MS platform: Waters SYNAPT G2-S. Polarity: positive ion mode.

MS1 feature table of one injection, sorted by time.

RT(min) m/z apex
14.00 334.824 2.6e2
14.00 183.932 2.3e2
14.00 243.900 2.3e2
14.00 220.114 2.0e2
14.00 206.949 1.9e2
14.08 219.928 4.2e2
14.08 178.910 3.4e2
14.08 131.961 2.9e2
14.14 116.951 9.3e2
14.14 210.931 3.0e2
14.14 251.909 2.5e2
14.14 309.180 2.4e2
14.19 335.859 3.8e2
14.19 313.882 3.2e2
14.19 226.965 2.2e2
14.19 129.983 1.8e2
14.19 252.897 1.5e2
14.27 227.940 2.5e2
14.27 280.096 1.9e2
14.27 143.982 1.1e2
14.33 173.983 3.6e2
14.33 357.838 2.8e2
14.33 142.931 2.6e2
14.33 211.932 1.9e2
14.33 183.922 1.8e2
14.33 128.953 1.0e2
14.41 273.891 5.0e2
14.41 312.841 1.6e2
14.41 359.839 1.6e2
14.41 131.968 1.4e2
14.41 191.919 9.4e1
14.54 207.945 1.3e2
14.60 202.963 1.3e2
14.65 259.910 1.3e2
